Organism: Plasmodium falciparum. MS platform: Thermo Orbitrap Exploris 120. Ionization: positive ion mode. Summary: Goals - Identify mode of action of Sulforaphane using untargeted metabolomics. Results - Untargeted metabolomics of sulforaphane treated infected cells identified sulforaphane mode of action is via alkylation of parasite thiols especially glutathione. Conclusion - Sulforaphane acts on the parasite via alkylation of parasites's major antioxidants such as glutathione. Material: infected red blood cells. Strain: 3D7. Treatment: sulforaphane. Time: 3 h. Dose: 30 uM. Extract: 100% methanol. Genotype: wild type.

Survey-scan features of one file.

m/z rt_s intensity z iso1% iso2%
720.554 309 1.6e6 - - -
793.558 309 3.4e5 - - -
947.790 309 3.0e5 - - -
777.620 310 4.4e5 - - -
650.645 310 3.0e5 - - -
761.517 310 2.9e5 - - -
837.546 311 5.8e5 - - -
179.035 311 4.7e5 - - -
498.341 311 2.6e5 - - -
924.802 312 1.8e6 - - -
903.821 312 1.4e6 - - -
118.123 312 6.1e5 - - -
822.755 312 4.2e5 - - -
90.091 313 1.6e6 - - -
920.770 313 6.0e5 - - -
946.785 313 3.9e5 - - -
871.757 315 6.8e5 - - -
950.817 315 6.0e5 - - -
81.045 316 2.4e6 - - -
854.575 316 4.2e5 - - -
852.792 316 3.8e5 - - -
884.770 316 2.5e5 - - -
923.789 317 7.9e5 - - -
895.757 317 3.9e5 - - -
868.738 317 2.7e5 - - -
902.817 318 2.0e6 - - -
896.770 318 1.7e6 - - -
87.401 318 1.6e6 - - -
901.805 318 1.6e6 - - -
849.774 319 8.3e5 - - -
862.787 319 4.9e5 1 60 -
864.800 319 2.9e5 - - -
708.545 319 2.6e5 - - -
894.755 320 5.8e5 - - -
928.827 320 3.3e5 - - -
879.816 322 3.2e5 - - -
277.199 322 3.0e5 - - -
925.805 323 1.1e6 - - -
886.786 323 2.6e5 1 83 -
848.770 324 1.3e6 - - -
870.754 324 9.3e5 - - -
171.149 324 7.6e5 - - -
905.835 324 5.7e5 1 34 -
952.830 324 3.4e5 - - -
90.055 324 2.6e5 - - -
850.786 325 1.5e6 - - -
814.558 325 7.5e5 - - -
87.519 325 4.5e5 - - -
949.805 325 3.8e5 - - -
777.619 325 3.1e5 - - -
87.736 326 2.5e6 - - -
872.771 326 1.9e6 - - -
922.786 326 1.1e6 - - -
926.816 326 9.7e5 1 58 -
888.801 326 2.9e5 1 84 -
904.590 326 2.6e5 - - -
146.980 327 1.0e6 - - -
790.679 328 3.1e5 - - -
899.789 329 1.7e6 - - -
840.704 329 8.8e5 - - -
87.177 329 3.6e5 - - -
384.221 329 2.6e5 - - -
87.401 330 1.4e6 - - -
897.773 330 1.2e6 - - -
851.790 330 1.1e6 - - -
904.831 330 7.9e5 - - -
948.801 330 5.0e5 - - -
90.746 330 4.4e5 - - -
787.531 330 4.2e5 - - -
71.990 330 2.9e5 - - -
836.543 330 1.0e6 - - -
811.531 330 4.1e5 - - -
81.017 331 4.9e5 - - -
179.035 332 4.0e5 - - -
873.773 334 1.1e6 - - -
786.529 334 8.6e5 - - -
760.513 334 6.3e5 - - -
784.513 334 3.6e5 - - -
813.547 335 1.9e6 - - -
810.529 335 8.8e5 - - -
846.755 335 5.5e5 - - -
90.746 335 4.6e5 - - -
414.260 335 3.1e5 - - -
98.060 335 3.1e5 - - -
900.801 336 2.4e6 - - -
144.982 336 2.2e6 - - -
838.560 336 1.0e6 - - -
179.035 336 4.7e5 - - -
383.218 337 9.5e5 - - -
815.563 337 4.2e5 - - -
951.821 337 4.1e5 - - -
198.149 337 3.5e5 - - -
401.248 338 3.8e5 - - -
860.770 338 2.6e5 - - -
763.532 339 5.6e5 - - -
241.155 339 3.2e5 - - -
708.545 339 2.5e5 - - -
823.758 341 3.0e5 - - -
100.076 341 2.6e5 - - -
179.035 341 4.8e5 - - -
